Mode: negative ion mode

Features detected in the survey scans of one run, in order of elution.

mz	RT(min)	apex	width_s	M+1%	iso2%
1035.753	17.02	4.5e1	3	-	-
510.357	17.02	2.0e1	7	-	-
1025.741	17.02	1.7e1	5	-	-
219.841	17.02	1.6e1	5	-	-
184.861	17.02	1.1e1	3	-	-
1081.795	17.03	3.1e1	6	-	-
909.683	17.03	3.1e1	7	-	-
1149.820	17.03	2.7e1	5	-	-
1019.735	17.03	2.4e1	4	-	-
979.713	17.03	2.3e1	7	-	-
937.659	17.04	2.5e1	5	-	-
863.654	17.04	2.4e1	4	-	-
1006.758	17.05	5.3e1	13	76	-
406.266	17.05	4.5e1	12	-	-
923.670	17.05	4.1e1	9	-	-
846.620	17.05	3.3e1	6	-	-
1107.828	17.05	2.6e1	5	-	-
951.687	17.05	2.2e1	4	-	-
994.725	17.05	2.2e1	9	-	-
899.663	17.06	5.5e1	13	-	-
1045.742	17.06	3.1e1	7	-	-
715.518	17.06	3.0e1	8	-	-
978.703	17.06	2.9e1	6	-	-
1023.758	17.06	2.5e1	4	-	-
797.612	17.06	2.5e1	4	-	-
592.197	17.06	2.3e1	3	-	-
1162.853	17.06	2.2e1	5	-	-
1048.768	17.06	2.2e1	3	-	-
569.434	17.06	1.9e1	5	-	-
264.162	17.06	1.8e1	5	-	-
848.624	17.06	1.4e1	4	-	-
873.660	17.06	5.5e1	11	-	-
931.676	17.06	4.8e1	6	-	-
1052.775	17.06	3.8e1	5	-	-
201.853	17.06	2.7e1	6	-	-
1008.732	17.06	2.2e1	3	-	-
1022.743	17.06	2.1e1	4	-	-
913.671	17.07	4.8e1	13	-	-
919.689	17.07	4.3e1	3	-	-
871.644	17.07	4.2e1	11	-	-
1134.810	17.07	3.5e1	8	-	-
1179.811	17.07	2.5e1	4	-	-
236.817	17.07	2.2e1	7	-	-
153.866	17.07	2.0e1	4	-	-
943.715	17.08	5.5e1	4	-	-
713.489	17.08	5.4e1	8	-	-
438.337	17.08	3.0e1	15	-	-
911.698	17.08	2.4e1	5	-	-
1131.810	17.08	2.1e1	5	-	-
120.897	17.08	1.2e1	8	-	-
941.701	17.09	4.0e1	6	-	-
585.364	17.09	3.9e1	4	-	-
904.661	17.09	3.8e1	5	-	-
1108.819	17.09	2.5e1	7	-	-
423.326	17.09	1.9e1	2	-	-
926.221	17.09	1.5e1	6	-	-
918.675	17.10	6.0e1	22	-	-
1091.808	17.10	5.4e1	12	84	-
1133.814	17.10	4.5e1	11	-	-
931.688	17.10	4.4e1	5	-	-
874.660	17.10	4.4e1	4	-	-
1117.801	17.10	3.5e1	3	-	-
993.739	17.10	2.9e1	4	-	-
583.388	17.10	2.3e1	7	-	-
959.684	17.10	2.2e1	9	-	-
677.420	17.11	4.2e1	5	-	-
1440.015	17.11	3.9e1	6	-	-
937.690	17.11	3.0e1	6	-	-
349.229	17.11	3.0e1	4	-	-
144.922	17.12	5.9e1	36	-	-
930.674	17.12	4.5e1	5	-	-
1161.827	17.12	3.6e1	6	-	-
137.891	17.12	2.3e1	5	-	-
865.642	17.12	1.1e1	4	-	-
727.532	17.12	4.3e1	5	-	-
627.455	17.12	4.1e1	4	-	-
927.691	17.12	3.0e1	7	-	-
848.586	17.12	2.9e1	4	-	-
787.522	17.13	5.5e1	5	-	-
199.802	17.13	5.5e1	11	-	-
117.923	17.13	5.3e1	37	-	-
977.688	17.13	3.6e1	7	-	-
1093.794	17.13	3.3e1	6	-	-
164.833	17.13	3.1e1	5	-	-
897.659	17.13	3.1e1	7	-	-
1138.830	17.13	1.9e1	7	-	-
1000.697	17.13	1.3e1	5	-	-
991.720	17.14	5.0e1	11	-	-
101.931	17.14	4.9e1	34	-	-
649.237	17.14	3.9e1	4	-	-
875.644	17.14	3.6e1	12	-	-
1045.767	17.14	2.9e1	7	-	-
1071.754	17.14	2.5e1	6	-	-
1441.968	17.14	1.9e1	3	-	-
454.333	17.14	1.5e1	5	-	-
904.678	17.15	4.8e1	4	-	-
911.681	17.15	3.3e1	3	-	-
709.550	17.15	3.0e1	8	-	-
1089.739	17.15	2.6e1	4	-	-
645.450	17.15	2.4e1	3	-	-
1122.808	17.15	2.0e1	3	-	-
569.423	17.15	2.0e1	6	-	-
1132.814	17.15	1.7e1	4	-	-
943.706	17.16	5.5e1	7	-	-
1136.846	17.16	5.5e1	6	-	-
886.672	17.16	4.9e1	6	-	-
1092.822	17.16	4.2e1	5	73	-
1441.011	17.16	3.4e1	15	-	-
940.651	17.16	2.4e1	4	-	-
728.499	17.16	2.0e1	4	-	-
132.900	17.17	2.9e1	8	-	-
795.596	17.17	4.2e1	13	-	-
805.612	17.17	4.1e1	4	70	-
1179.827	17.17	3.8e1	3	-	-
1121.822	17.17	3.4e1	6	-	-
1021.706	17.17	2.6e1	3	-	-
1046.770	17.17	2.6e1	5	-	-
747.565	17.17	2.5e1	6	-	-
137.889	17.17	2.5e1	8	-	-
1062.780	17.17	2.4e1	7	-	-
249.145	17.17	1.5e1	6	-	-
913.664	17.18	4.3e1	14	-	-
1036.760	17.18	3.4e1	7	-	-
454.333	17.18	1.5e1	5	-	-
117.920	17.19	4.1e1	6	-	-
1081.778	17.19	3.9e1	6	-	-
1079.784	17.19	3.8e1	3	-	-
797.603	17.19	3.3e1	10	-	-
613.407	17.19	3.2e1	3	-	-
898.657	17.19	3.0e1	5	-	-
1045.752	17.19	2.5e1	5	-	-
1181.856	17.19	2.5e1	11	-	-
947.686	17.19	2.2e1	6	-	-
753.602	17.19	2.1e1	4	-	-
264.166	17.19	1.9e1	12	-	-
407.261	17.19	1.6e1	3	-	-
1147.834	17.20	3.4e1	9	-	-
932.671	17.20	3.4e1	4	88	-
118.900	17.20	3.2e1	11	-	-
1108.814	17.20	2.9e1	11	-	-
1137.812	17.21	4.4e1	10	-	-
934.691	17.21	1.4e1	4	-	-
132.868	17.22	5.7e1	24	-	-
234.815	17.22	5.1e1	4	-	-
349.241	17.22	3.9e1	8	-	-
1153.827	17.22	2.4e1	5	-	-
1124.788	17.22	1.8e1	5	-	-
859.627	17.23	5.2e1	11	-	-
773.595	17.23	3.5e1	4	-	-
942.716	17.23	3.2e1	7	-	-
409.272	17.23	2.4e1	6	-	-
1013.780	17.23	2.1e1	5	-	-
796.393	17.23	1.6e1	4	-	-
992.731	17.24	4.3e1	21	-	-
1161.834	17.24	2.7e1	3	-	-
1080.770	17.24	2.5e1	5	-	-
725.549	17.25	5.2e1	3	-	-
1133.835	17.25	3.8e1	7	-	-
1440.015	17.25	3.7e1	6	-	-
806.601	17.25	3.3e1	5	-	-
897.673	17.25	2.7e1	7	-	-
796.586	17.25	2.5e1	6	-	-
1104.807	17.25	2.0e1	3	-	-
886.676	17.26	5.9e1	3	-	-
1180.840	17.26	4.5e1	7	-	-
627.451	17.26	4.0e1	6	-	-
920.688	17.26	3.9e1	4	-	-
681.497	17.26	3.8e1	7	-	-
944.708	17.26	3.6e1	7	-	-
686.509	17.26	3.3e1	5	-	-
921.660	17.26	2.9e1	8	-	-
1105.796	17.26	2.9e1	7	68	-
959.671	17.26	2.6e1	4	-	-
726.533	17.26	2.5e1	4	-	-
1094.795	17.26	2.1e1	6	-	-
798.587	17.26	1.9e1	4	-	-
1136.830	17.27	5.5e1	7	-	-
871.651	17.28	3.8e1	6	-	-
1145.819	17.28	1.7e1	7	-	-
733.606	17.28	5.3e1	14	-	-
991.727	17.28	4.6e1	4	-	-
571.380	17.28	4.3e1	3	-	-
711.524	17.28	3.2e1	6	-	-
1009.749	17.28	1.7e1	3	-	-
1157.785	17.28	1.7e1	3	-	-
1117.813	17.29	4.9e1	9	-	-
1115.790	17.29	3.0e1	4	-	-
771.577	17.29	1.9e1	5	-	-
117.923	17.30	5.4e1	13	-	-
817.571	17.30	4.6e1	4	-	-
1045.753	17.30	2.9e1	4	-	-
1115.771	17.30	2.8e1	6	-	-
739.497	17.30	2.2e1	5	-	-
1181.829	17.30	2.0e1	4	-	-
1103.816	17.30	2.0e1	4	-	-
102.932	17.30	1.9e1	8	-	-
960.693	17.30	1.9e1	4	-	-
768.608	17.30	1.5e1	4	-	-
874.659	17.31	3.2e1	4	-	-
926.231	17.31	1.3e1	5	-	-
846.610	17.32	5.4e1	10	83	-
929.692	17.33	5.5e1	12	93	-
920.677	17.33	4.5e1	5	-	-
1033.749	17.33	4.2e1	8	61	-
932.698	17.33	3.0e1	6	-	-
911.685	17.34	3.5e1	6	-	-
1108.835	17.34	3.1e1	5	-	-
1036.737	17.34	2.7e1	7	-	-
923.664	17.34	2.7e1	3	-	-
1149.816	17.34	2.4e1	5	-	-
925.197	17.34	2.2e1	8	-	-
218.818	17.34	1.9e1	4	-	-
577.441	17.34	3.5e1	5	-	-
293.182	17.34	2.5e1	10	-	-
767.618	17.34	2.2e1	5	-	-
711.506	17.35	4.4e1	5	-	-
1133.817	17.35	3.9e1	4	-	-
1105.813	17.35	3.4e1	5	-	-
453.323	17.35	3.1e1	3	-	-
967.702	17.35	3.0e1	4	-	-
482.335	17.36	6.0e1	5	-	-
932.664	17.36	3.5e1	7	-	-
132.902	17.36	3.0e1	7	-	-
939.671	17.36	2.9e1	6	-	-
137.891	17.36	2.8e1	5	-	-
788.579	17.36	2.6e1	4	-	-
1163.818	17.36	2.4e1	7	-	-
178.841	17.36	2.4e1	5	-	-
1065.770	17.37	5.1e1	12	-	-
904.670	17.37	5.0e1	4	-	-
795.585	17.37	4.2e1	7	-	-
1052.786	17.37	3.9e1	8	-	-
973.717	17.37	2.1e1	5	-	-
1091.801	17.38	5.0e1	8	-	-
727.487	17.38	4.8e1	9	-	-
1117.799	17.38	4.8e1	6	77	-
797.591	17.38	3.4e1	3	-	-
1089.779	17.38	2.2e1	4	-	-
529.432	17.38	2.2e1	5	-	-
995.728	17.38	2.2e1	4	-	-
541.416	17.38	2.0e1	4	-	-
947.676	17.38	1.9e1	3	-	-
845.606	17.39	5.9e1	15	-	-
1093.817	17.39	3.2e1	8	69	-
729.523	17.39	3.2e1	3	-	-
1441.011	17.39	2.9e1	7	-	-
1118.833	17.39	2.7e1	4	-	-
895.656	17.39	2.3e1	6	-	-
926.694	17.39	1.7e1	7	-	-
1006.760	17.39	4.7e1	7	-	-
1035.724	17.39	3.9e1	5	-	-
941.722	17.39	3.8e1	4	-	-
1161.835	17.39	3.6e1	3	-	-
897.673	17.39	3.3e1	8	-	-
599.371	17.39	2.9e1	3	-	-
1104.789	17.39	2.5e1	8	-	-
184.864	17.39	2.0e1	4	-	-
872.664	17.40	5.1e1	6	-	-
831.610	17.40	4.4e1	5	-	-
1035.768	17.40	3.6e1	6	-	-
796.580	17.40	3.5e1	5	-	-
977.707	17.40	3.4e1	6	-	-
1106.824	17.40	2.5e1	4	-	-
1060.761	17.40	1.6e1	5	-	-
993.714	17.41	3.4e1	7	-	-
468.318	17.42	5.8e1	8	-	-
671.505	17.42	5.1e1	8	-	-
1045.754	17.42	3.3e1	11	-	-
742.504	17.42	3.0e1	3	70	-
686.494	17.42	2.7e1	4	-	-
1147.817	17.43	3.0e1	6	-	-
1440.026	17.43	2.2e1	3	-	-
201.799	17.43	1.8e1	5	-	-
715.498	17.44	3.9e1	7	-	-
480.331	17.44	3.2e1	5	-	-
505.342	17.44	3.0e1	4	-	-
782.609	17.44	2.7e1	4	-	-
1071.775	17.44	2.4e1	7	-	-
735.577	17.44	2.0e1	5	-	-
1024.754	17.44	1.7e1	10	-	-
1078.789	17.45	5.7e1	15	-	-
767.617	17.45	3.6e1	7	-	-
926.240	17.45	1.7e1	3	-	-
591.437	17.45	1.2e1	5	-	-
904.679	17.45	5.7e1	15	-	-
655.500	17.45	4.0e1	10	-	-
1121.817	17.45	3.3e1	3	-	-
438.345	17.45	2.5e1	11	-	-
249.149	17.45	1.4e1	3	-	-
931.664	17.46	5.5e1	10	-	-
1065.783	17.46	4.5e1	9	-	-
992.719	17.46	3.8e1	3	-	-
927.699	17.46	2.5e1	5	-	-
958.711	17.46	2.0e1	7	-	-
486.288	17.46	1.6e1	5	-	-
1105.801	17.47	2.9e1	5	-	-
768.634	17.47	2.7e1	9	-	-
668.509	17.47	2.7e1	5	-	-
1061.760	17.47	1.9e1	3	-	-
694.524	17.47	1.3e1	3	-	-
944.707	17.48	4.1e1	2	-	-
101.930	17.49	4.9e1	12	-	-
1133.822	17.49	3.6e1	4	83	-
349.234	17.49	3.3e1	4	-	-
406.270	17.49	2.9e1	11	-	-
789.524	17.49	2.1e1	3	-	-
627.444	17.50	2.9e1	3	-	-
782.633	17.50	2.5e1	5	-	-
1118.822	17.50	2.2e1	3	-	-
713.184	17.50	1.9e1	4	-	-
485.291	17.50	4.7e1	6	-	-
1036.737	17.50	2.6e1	5	-	-
979.736	17.50	2.4e1	6	-	-
991.707	17.51	5.1e1	3	-	-
1136.830	17.51	4.4e1	9	-	-
1022.729	17.51	1.9e1	6	-	-
928.663	17.51	1.8e1	6	-	-
1441.023	17.51	1.5e1	4	-	-
199.803	17.52	5.6e1	7	-	-
1133.801	17.52	4.9e1	3	-	-
201.858	17.52	3.0e1	6	-	-
1013.773	17.52	2.7e1	7	-	-
218.826	17.52	2.0e1	9	-	-
495.318	17.53	5.8e1	5	-	-
117.923	17.53	5.0e1	14	-	-
1120.817	17.53	4.7e1	7	65	-
795.584	17.53	4.3e1	7	-	-
101.934	17.53	4.2e1	7	-	-
132.898	17.53	4.0e1	5	-	-
925.223	17.53	1.8e1	5	-	-
1177.834	17.53	1.8e1	4	-	-
643.440	17.54	3.4e1	5	-	-
846.613	17.54	3.2e1	5	-	-
695.511	17.54	3.1e1	3	-	-
137.889	17.54	2.6e1	8	-	-
164.837	17.55	3.6e1	22	-	-
788.560	17.55	3.3e1	3	-	-
1109.822	17.55	2.0e1	9	-	-
234.818	17.56	5.6e1	21	-	-
113.925	17.56	5.3e1	44	-	-
1008.699	17.56	3.4e1	8	-	-
480.337	17.56	3.1e1	5	-	-
897.656	17.56	2.8e1	7	-	-
1066.796	17.56	1.8e1	5	-	-
854.642	17.56	1.2e1	5	-	-
1079.796	17.56	4.0e1	8	-	-
1006.742	17.56	3.0e1	6	-	-
527.435	17.56	3.0e1	4	-	-
921.667	17.56	2.8e1	5	-	-
935.677	17.56	2.3e1	10	-	-
1179.823	17.56	2.1e1	6	-	-
453.347	17.56	2.1e1	5	-	-
1057.748	17.56	1.5e1	4	-	-
486.284	17.56	1.4e1	4	-	-
832.627	17.57	2.2e1	5	-	-
781.639	17.57	1.9e1	6	-	-
875.665	17.58	2.5e1	4	-	-
1122.812	17.58	1.9e1	5	-	-
1150.842	17.58	1.9e1	4	-	-
1051.792	17.59	5.5e1	10	-	-
727.477	17.59	3.5e1	4	-	-
1107.795	17.59	3.5e1	6	-	-
921.644	17.59	2.6e1	5	-	-
171.830	17.59	9.3e0	5	-	-
991.714	17.60	5.4e1	13	-	-
977.715	17.60	3.5e1	3	-	-
939.660	17.60	3.2e1	5	-	-
656.504	17.60	1.9e1	3	-	-
713.161	17.60	1.8e1	4	-	-
225.797	17.61	5.8e1	5	-	-
874.657	17.61	4.4e1	6	-	-
787.566	17.61	4.0e1	6	-	-
468.315	17.61	3.1e1	4	-	-
860.594	17.61	3.0e1	5	-	-
221.801	17.61	6.1e1	4	-	-
931.657	17.61	4.8e1	3	-	-
711.515	17.61	4.5e1	7	-	-
923.666	17.61	4.4e1	4	-	-
527.444	17.61	2.5e1	6	-	-
101.931	17.63	4.2e1	5	-	-
897.672	17.63	2.5e1	3	-	-
114.932	17.63	2.2e1	9	-	-
709.557	17.63	1.9e1	5	-	-
712.514	17.64	3.5e1	4	-	-
406.267	17.64	2.9e1	7	-	-
1136.816	17.65	3.7e1	7	-	-
1094.810	17.65	2.7e1	6	-	-
932.699	17.65	2.4e1	5	-	-
913.674	17.66	3.8e1	3	-	-
977.703	17.66	3.5e1	5	-	-
1021.736	17.66	2.6e1	5	-	-
137.891	17.66	2.5e1	3	-	-
934.666	17.66	1.7e1	6	-	-
120.894	17.66	1.7e1	3	-	-
1078.769	17.67	5.6e1	10	71	-
1064.769	17.67	5.5e1	7	-	-
799.591	17.67	3.5e1	11	-	-
1118.803	17.67	2.8e1	6	-	-
817.664	17.67	1.6e1	5	-	-
195.811	17.67	5.8e1	12	-	-
